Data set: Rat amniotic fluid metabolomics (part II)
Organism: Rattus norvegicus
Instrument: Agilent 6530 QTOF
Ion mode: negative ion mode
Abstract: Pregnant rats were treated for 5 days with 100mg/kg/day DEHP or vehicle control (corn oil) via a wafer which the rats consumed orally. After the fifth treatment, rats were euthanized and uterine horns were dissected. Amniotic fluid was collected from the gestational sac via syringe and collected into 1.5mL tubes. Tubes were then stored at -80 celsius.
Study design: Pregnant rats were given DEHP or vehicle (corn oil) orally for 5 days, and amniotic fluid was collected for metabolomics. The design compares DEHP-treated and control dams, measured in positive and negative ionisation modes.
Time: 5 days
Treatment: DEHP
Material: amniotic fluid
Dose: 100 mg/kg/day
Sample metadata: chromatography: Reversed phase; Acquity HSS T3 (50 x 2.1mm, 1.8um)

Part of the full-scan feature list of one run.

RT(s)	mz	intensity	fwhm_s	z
1538	211.917	9.3e2	10	-
1539	900.596	4.7e3	4	1
1539	918.556	1.4e3	7	1
1539	890.569	1.4e3	8	1
1539	180.973	1.0e3	57	-
1539	303.201	9.6e2	13	-
1539	207.924	2.2e3	28	-
1539	968.584	1.8e3	7	-
1539	328.889	1.0e3	9	-
1539	270.846	9.5e2	4	-
1540	352.919	1.8e3	21	-
1540	362.943	1.5e3	4	-
1540	218.955	1.5e3	16	-
1540	652.479	1.4e3	6	-
1540	882.620	1.1e3	8	1
1540	278.878	1.5e3	4	-
1540	661.506	1.1e3	5	1
1541	653.473	1.4e3	5	1
1541	391.287	1.0e3	27	-
1541	421.216	9.5e2	3	-
1541	651.476	3.3e3	5	-
1541	653.478	1.3e3	5	1
1541	913.618	1.3e3	7	-
1541	193.942	9.2e2	17	-
1542	148.936	1.1e3	10	-
1542	985.616	1.8e3	8	1
1542	248.966	1.5e3	51	-
1543	923.648	3.5e3	7	1
1543	991.634	1.5e3	7	1
1543	268.855	1.2e3	12	-
1543	169.834	9.3e2	35	-
1543	845.631	2.9e3	7	1
1543	941.607	1.5e3	7	1
1544	218.958	1.3e3	26	-
1544	174.869	1.2e3	5	-
1544	774.533	1.2e3	5	1
1544	805.643	9.3e2	6	-
1544	270.851	9.6e2	12	-
1545	752.556	9.1e2	7	-
1546	776.557	1.8e3	6	1
